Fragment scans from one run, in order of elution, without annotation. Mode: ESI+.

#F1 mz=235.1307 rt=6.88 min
235.1306  1.00
121.0647  0.03
110.0600  0.03

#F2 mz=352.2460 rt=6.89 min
352.2460  1.00
350.2302  0.15

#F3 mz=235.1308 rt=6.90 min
235.1301  1.00
121.0650  0.03

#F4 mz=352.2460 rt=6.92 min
352.2452  1.00
350.2296  0.10

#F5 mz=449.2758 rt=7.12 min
137.0457  1.00
449.2751  0.33
447.2929  0.13
431.2668  0.10
138.0476  0.05
110.0704  0.03

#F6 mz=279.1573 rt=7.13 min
279.1570  1.00
277.2158  0.16
277.1395  0.15
149.0231  0.14
81.0695  0.07
135.1164  0.06
131.0484  0.06
79.0541  0.05

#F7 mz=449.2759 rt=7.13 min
137.0458  1.00
449.2752  0.40
447.2938  0.21
431.2671  0.09
138.0490  0.07
83.0852  0.03

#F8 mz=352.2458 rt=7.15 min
352.2455  1.00
350.2303  0.35

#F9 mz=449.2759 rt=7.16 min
137.0458  1.00
447.2934  0.41
449.2749  0.39
431.2653  0.09
138.0484  0.05

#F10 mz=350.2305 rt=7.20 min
350.2301  1.00
348.2153  0.05

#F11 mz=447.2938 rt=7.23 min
447.2932  1.00
137.0457  0.28
136.0618  0.05
84.0800  0.04

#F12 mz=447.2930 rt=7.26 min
447.2931  1.00
137.0454  0.36
136.0614  0.10
445.3631  0.05

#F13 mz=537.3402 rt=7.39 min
279.1564  1.00
281.1715  0.29
280.1604  0.18
282.1757  0.02
278.1736  0.01

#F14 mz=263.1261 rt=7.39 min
184.0755  1.00
263.1257  0.22
129.0698  0.16
185.0787  0.11
156.0809  0.04
128.0621  0.03
91.0543  0.03
183.0665  0.02
139.0543  0.01

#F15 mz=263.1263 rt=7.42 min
184.0753  1.00
263.1259  0.20
129.0694  0.15
185.0787  0.12
156.0803  0.04
91.0543  0.03
128.0609  0.03
183.0683  0.02
130.0728  0.02
186.0827  0.01
139.0535  0.01
117.0689  0.01

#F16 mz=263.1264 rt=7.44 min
184.0754  1.00
263.1261  0.19
129.0697  0.14
185.0786  0.13
128.0620  0.04
91.0536  0.04
156.0811  0.03
130.0724  0.02
183.0676  0.02
115.0534  0.02
139.0551  0.01
93.0701  0.01

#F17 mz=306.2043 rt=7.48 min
306.2038  1.00
304.1887  0.23

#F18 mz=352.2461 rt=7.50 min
352.2451  1.00
350.2303  0.32
221.1161  0.04
334.2357  0.03

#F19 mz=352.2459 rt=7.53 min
352.2459  1.00
350.2305  0.17
334.2359  0.03
221.1167  0.02

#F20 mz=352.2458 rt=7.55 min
352.2460  1.00
350.2309  0.14
334.2364  0.04
221.1167  0.01

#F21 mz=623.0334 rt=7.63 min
623.0306  1.00
540.0057  0.77
393.9710  0.40
477.9888  0.34
475.9936  0.31
558.0181  0.25
455.9905  0.24
413.9767  0.22
331.9538  0.19
415.9734  0.19
289.9432  0.13
351.9586  0.12
269.9363  0.11
290.9263  0.11
352.2486  0.10
291.9390  0.10
125.9913  0.09
367.2072  0.09
329.9572  0.08
311.9478  0.08
287.9471  0.07
274.9320  0.07
333.9510  0.07
292.9221  0.07

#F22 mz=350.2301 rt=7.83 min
350.2296  1.00
348.2170  0.09

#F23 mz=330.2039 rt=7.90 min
330.2040  1.00
293.2127  0.11
109.1008  0.11
277.2160  0.10
95.0853  0.08
292.2298  0.08
107.0851  0.08
295.2253  0.07
275.2004  0.07
310.2367  0.06
91.0529  0.06
93.0704  0.06
81.0687  0.05

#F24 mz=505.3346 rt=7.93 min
505.3335  1.00
264.1939  0.11
262.1771  0.09
263.1797  0.03

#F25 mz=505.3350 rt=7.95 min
505.3345  1.00
262.1779  0.11
264.1928  0.09

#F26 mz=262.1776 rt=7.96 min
262.1778  1.00
120.0804  0.05

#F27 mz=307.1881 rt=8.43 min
307.1880  1.00
305.1730  0.35

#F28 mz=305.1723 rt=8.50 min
305.1724  1.00
304.1914  0.03

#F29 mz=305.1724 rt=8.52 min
305.1723  1.00

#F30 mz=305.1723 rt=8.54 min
305.1720  1.00

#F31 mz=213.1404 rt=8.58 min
213.1384  1.00
135.0918  0.13
198.1146  0.11
197.1084  0.09
91.0546  0.07
94.0653  0.06
183.0913  0.05
156.0797  0.04

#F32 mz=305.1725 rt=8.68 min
305.1720  1.00
151.1119  0.05
95.0484  0.04
121.0280  0.04
81.0335  0.03

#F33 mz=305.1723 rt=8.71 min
305.1727  1.00
151.1114  0.06
121.0280  0.04
95.0498  0.04
81.0333  0.03

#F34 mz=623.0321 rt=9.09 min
623.0307  1.00
540.0062  0.76
393.9703  0.40
477.9891  0.37
558.0160  0.30
455.9860  0.30
475.9940  0.26
331.9554  0.22
413.9784  0.22
415.9727  0.20
289.9423  0.19
351.9605  0.19
269.9357  0.13
373.9659  0.10
125.9910  0.10
541.0072  0.10
329.9579  0.10
290.9266  0.10
333.9518  0.08
311.9476  0.08
186.9629  0.08
291.9355  0.08
353.9533  0.07
248.9792  0.07
204.9723  0.05

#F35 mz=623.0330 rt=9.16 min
623.0312  1.00
540.0048  0.87
393.9710  0.51
477.9886  0.48
621.4177  0.35
475.9936  0.33
455.9879  0.32
331.9534  0.28
558.0149  0.26
415.9709  0.24
351.9592  0.23
413.9779  0.22
289.9432  0.21
333.9479  0.14
287.9485  0.12
291.9374  0.12
125.9915  0.12
269.9380  0.11
541.0102  0.11
373.9664  0.11
395.9664  0.10
457.9825  0.10
329.9569  0.10
349.9637  0.08
248.9811  0.08
292.9204  0.07
274.9324  0.07
267.9409  0.07

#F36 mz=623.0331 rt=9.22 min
623.0314  1.00
621.4167  0.90
540.0063  0.83
477.9893  0.45
393.9701  0.40
558.0163  0.30
475.9952  0.29
455.9861  0.28
331.9537  0.25
415.9716  0.23
413.9779  0.22
289.9422  0.19
351.9603  0.18
291.9380  0.12
125.9912  0.12
290.9248  0.11
395.9672  0.10
311.9481  0.10
329.9579  0.10
541.0102  0.09
269.9383  0.09
333.9485  0.09
373.9633  0.08
457.9836  0.08
353.9558  0.07
287.9471  0.07
391.9743  0.07
267.9429  0.06
245.9377  0.06

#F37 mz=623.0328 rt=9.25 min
621.4187  1.00
623.0311  0.88
540.0054  0.63
477.9887  0.39
393.9704  0.37
558.0165  0.25
475.9941  0.24
413.9765  0.21
455.9877  0.21
331.9543  0.20
415.9722  0.17
351.9593  0.17
541.0109  0.12
289.9434  0.12
290.9254  0.10
373.9638  0.09
269.9371  0.08
329.9611  0.08
287.9478  0.08
125.9915  0.08
267.9409  0.07
245.9371  0.07
291.9384  0.07
457.9832  0.06
333.9497  0.06
274.9305  0.06
371.9663  0.06

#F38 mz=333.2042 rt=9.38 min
333.2035  1.00

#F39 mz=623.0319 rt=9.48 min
623.0303  1.00
540.0071  0.72
393.9713  0.43
477.9889  0.37
455.9874  0.29
331.9537  0.29
475.9940  0.28
558.0189  0.23
415.9746  0.23
413.9789  0.21
351.9599  0.19
289.9423  0.15
125.9915  0.14
269.9365  0.12
457.9814  0.12
353.9528  0.11
291.9398  0.11
621.4163  0.10
290.9284  0.10
541.0105  0.09
398.2415  0.09
287.9482  0.08
311.9498  0.08
206.9696  0.08
349.9635  0.08
309.9487  0.07
274.9296  0.07
329.9585  0.07
373.9647  0.07
204.9740  0.06

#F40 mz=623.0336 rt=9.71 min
623.0318  1.00
540.0071  0.95
393.9709  0.53
477.9893  0.52
475.9925  0.39
413.9773  0.38
455.9884  0.36
558.0183  0.31
415.9728  0.27
331.9543  0.27
289.9437  0.26
351.9614  0.23
269.9381  0.19
290.9260  0.19
291.9388  0.15
125.9906  0.15
353.9557  0.14
352.9452  0.14
541.0112  0.13
373.9650  0.13
329.9585  0.12
309.9519  0.12
287.9466  0.11
333.9507  0.11
267.9425  0.11
274.9355  0.11
311.9489  0.10
457.9823  0.10
186.9642  0.10

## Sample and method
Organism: Burkholderia cenocepacia
MS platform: impact II
Medium: synthetic CF sputum medium (SCFM2)
Method: positive mode, impact II
Strain: K56-2
Genotype: hmgA mutant (pyomelanin-producing)
Project: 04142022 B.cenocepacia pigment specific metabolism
